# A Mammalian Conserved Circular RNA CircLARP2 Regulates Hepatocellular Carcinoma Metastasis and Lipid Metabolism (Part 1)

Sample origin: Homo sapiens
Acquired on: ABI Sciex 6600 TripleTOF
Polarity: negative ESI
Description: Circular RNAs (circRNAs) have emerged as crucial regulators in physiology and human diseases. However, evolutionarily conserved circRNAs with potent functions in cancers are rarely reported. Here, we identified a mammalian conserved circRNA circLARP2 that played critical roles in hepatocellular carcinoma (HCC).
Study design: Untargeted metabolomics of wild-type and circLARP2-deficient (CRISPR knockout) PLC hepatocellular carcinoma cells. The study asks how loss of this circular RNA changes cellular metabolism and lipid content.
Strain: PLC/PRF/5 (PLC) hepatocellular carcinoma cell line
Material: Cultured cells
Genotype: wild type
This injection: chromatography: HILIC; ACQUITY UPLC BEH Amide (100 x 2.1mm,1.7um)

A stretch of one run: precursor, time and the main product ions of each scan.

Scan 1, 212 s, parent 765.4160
Mass	rel. int.
479.985	0.09
480.656	0.09
497.216	0.09
498.994	0.09
508.550	0.09
675.322	0.09
705.343	0.17
705.369	0.17
729.459	0.09
730.290	0.09
765.413	1.00

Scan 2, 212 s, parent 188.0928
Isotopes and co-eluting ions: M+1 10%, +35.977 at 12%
Mass	rel. int.
116.068	1.00

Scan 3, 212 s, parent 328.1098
Mass	rel. int.
70.944	0.25
72.031	0.25
72.942	0.50
87.973	1.00
89.969	0.25
93.036	0.75
94.924	0.50
103.052	0.25
106.925	0.50
107.047	0.25
108.916	0.50
123.950	1.00
140.968	0.25
140.977	0.25
142.972	0.75
148.049	0.25
148.068	0.25
162.053	0.25
165.072	0.25
179.079	0.25
181.063	0.25
189.045	0.25
267.060	0.25
328.114	0.25

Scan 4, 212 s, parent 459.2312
Mass	rel. int.
87.976	0.50
140.980	1.00
152.991	0.50
182.000	0.50
189.066	0.50
193.984	1.00
242.189	0.50
248.977	1.00
284.065	0.50
415.077	0.50

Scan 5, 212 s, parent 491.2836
Mass	rel. int.
116.068	0.19
130.091	0.57
135.030	0.19
140.978	0.38
142.972	0.38
179.081	0.38
189.064	0.19
190.074	0.19
191.063	0.57
193.980	0.57
195.977	0.38
197.969	0.19
199.963	0.19
246.979	0.19
248.973	0.19
250.977	0.38
252.968	0.19
278.147	0.38
299.969	0.19
301.980	0.19
303.978	0.57
305.985	0.19
354.994	0.19
360.186	0.19
417.230	0.19
461.203	0.57
461.224	0.76
491.287	1.00

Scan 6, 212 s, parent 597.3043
Mass	rel. int.
152.995	0.40
193.974	0.40
195.970	0.20
195.987	0.20
197.979	0.20
302.986	0.20
303.971	0.20
437.252	0.20
437.278	0.20
491.281	0.20
491.303	0.20
597.313	1.00

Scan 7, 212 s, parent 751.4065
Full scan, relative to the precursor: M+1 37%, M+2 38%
Mass	rel. int.
437.249	0.04
597.268	0.04
597.299	0.07
716.485	0.04
751.402	1.00

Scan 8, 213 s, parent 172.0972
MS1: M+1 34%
Mass	rel. int.
130.091	1.00
144.041	0.16

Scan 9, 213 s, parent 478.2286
Mass	rel. int.
80.962	0.33
84.046	0.33
87.976	1.00
92.921	0.67
94.924	0.67
135.036	0.33
140.978	1.00
142.967	0.67
152.883	0.33
193.976	0.33
195.974	0.67
197.961	0.33
210.837	0.33
242.081	0.33
248.968	0.33
251.126	0.33
272.802	0.33
301.985	0.67
349.086	0.33
405.967	0.33
407.977	0.33
433.221	0.33
463.251	0.33
478.232	0.67

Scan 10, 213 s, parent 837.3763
Mass	rel. int.
152.984	0.13
268.788	0.13
419.236	0.13
419.259	0.25
465.244	0.13
478.223	0.13
498.985	0.25
499.660	0.25
515.322	0.25
515.970	0.25
517.334	0.25
533.651	0.25
534.336	0.25
551.327	0.25
551.993	0.38
552.647	0.38
552.667	0.25
553.321	0.38
570.005	0.25
570.981	0.25
688.123	0.25
727.347	0.38
750.508	1.00
750.524	0.38
757.361	0.25
801.385	0.63
802.400	0.25
837.365	0.63

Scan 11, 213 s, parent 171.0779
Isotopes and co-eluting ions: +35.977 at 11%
Mass	rel. int.
74.025	0.50
78.958	1.00
126.921	0.50

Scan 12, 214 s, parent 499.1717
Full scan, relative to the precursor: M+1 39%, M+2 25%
Mass	rel. int.
70.949	0.44
72.945	0.44
87.962	0.15
89.966	0.15
92.926	0.15
106.920	0.15
123.947	0.15
125.949	0.29
127.938	0.15
127.946	0.15
140.978	0.44
140.987	0.15
142.969	0.29
193.980	1.00
195.974	0.44
197.971	0.44
248.979	0.44
301.982	0.44
302.977	0.29
303.973	0.29
354.989	0.29
356.985	0.29
389.158	0.44
407.963	0.29
407.983	0.29
409.975	0.29
411.977	0.29
463.194	0.29

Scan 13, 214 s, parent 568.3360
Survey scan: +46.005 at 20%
Mass	rel. int.
114.055	0.25
142.966	0.25
193.968	0.25
195.972	0.25
228.124	0.25
228.145	0.25
258.148	0.25
283.229	0.25
300.748	0.25
354.981	0.25
380.248	0.25
398.253	0.25
453.262	0.25
463.182	0.25
532.292	0.25
534.414	0.25
538.306	0.25
538.345	0.25
568.335	1.00

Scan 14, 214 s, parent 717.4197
Mass	rel. int.
130.086	0.14
544.295	0.07
544.312	0.14
574.314	0.14
687.404	0.07
717.411	1.00

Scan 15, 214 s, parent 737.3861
Mass	rel. int.
326.757	0.04
544.328	0.04
574.320	0.08
579.291	0.04
631.470	0.04
687.522	0.04
687.555	0.04
701.512	0.04
717.366	0.04
717.400	0.08
717.426	0.16
737.378	1.00

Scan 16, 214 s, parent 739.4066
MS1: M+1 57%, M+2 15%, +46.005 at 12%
Mass	rel. int.
291.060	0.06
687.507	0.06
687.533	0.06
717.437	0.13
737.065	0.06
737.325	0.06
737.390	0.46
739.402	1.00

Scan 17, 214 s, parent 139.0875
Mass	rel. int.
101.925	1.00

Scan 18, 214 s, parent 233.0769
Mass	rel. int.
97.043	1.00

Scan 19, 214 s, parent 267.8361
Mass	rel. int.
92.029	0.06
93.028	0.09
108.020	0.09
135.031	0.81
136.034	1.00

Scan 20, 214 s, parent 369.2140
Mass	rel. int.
78.958	1.00
135.028	1.00

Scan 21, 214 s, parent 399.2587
Mass	rel. int.
115.082	0.33
135.033	1.00
143.115	0.67
171.096	0.33
355.264	0.33

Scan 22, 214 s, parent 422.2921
Mass	rel. int.
88.040	1.00
360.282	0.50
378.294	0.50

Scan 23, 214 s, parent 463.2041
Mass	rel. int.
70.944	0.21
72.947	0.11
87.974	0.32
89.969	0.21
91.963	0.11
96.011	0.11
106.925	0.11
108.919	0.21
115.035	0.11
123.952	0.32
125.942	0.21
140.977	0.53
142.978	0.53
144.965	0.21
176.950	0.11
193.976	0.83
195.976	1.00
197.965	0.53
197.983	0.32
246.988	0.32
248.975	0.62
250.970	0.21
252.966	0.11
299.983	0.21
299.991	0.11
301.975	0.32
303.976	0.21
356.983	0.21

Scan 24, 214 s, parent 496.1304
Mass	rel. int.
87.969	0.25
89.972	0.75
92.922	0.25
127.935	0.25
135.028	0.50
140.980	0.50
142.969	0.75
176.952	0.25
193.980	0.75
195.972	0.50
195.987	0.25
197.969	0.50
202.051	0.25
214.040	0.25
246.979	0.25
248.979	0.25
267.065	0.75
288.766	0.25
300.984	0.25
301.977	0.25
316.106	0.50
360.085	1.00
405.987	0.50
463.242	0.25
496.127	0.50

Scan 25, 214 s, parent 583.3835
Mass	rel. int.
195.976	1.00
360.082	1.00
496.233	1.00

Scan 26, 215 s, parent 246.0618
Mass	rel. int.
116.036	1.00

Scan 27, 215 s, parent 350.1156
Mass	rel. int.
41.998	1.00
83.025	0.20
91.057	0.60
135.028	0.40
144.854	0.20
158.064	0.40
180.045	0.40
180.064	0.60
193.059	0.20
222.059	0.20
229.133	0.40
312.084	0.20

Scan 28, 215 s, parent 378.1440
Mass	rel. int.
74.022	0.33
88.042	0.33
116.038	0.67
180.064	0.67
222.074	1.00
222.090	0.33
229.129	0.67

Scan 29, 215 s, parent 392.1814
Mass	rel. int.
87.970	1.00
142.964	0.50
164.070	0.50
193.972	0.50
195.970	0.50
248.971	0.50
276.175	0.50

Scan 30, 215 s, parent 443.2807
Mass	rel. int.
87.972	1.00
130.089	0.50
140.977	1.00
142.971	1.00
193.982	1.00
247.976	0.50
301.972	0.50
354.984	0.50
362.160	0.50
369.275	0.50
399.266	1.00
399.277	0.50
413.233	1.00
413.248	0.50
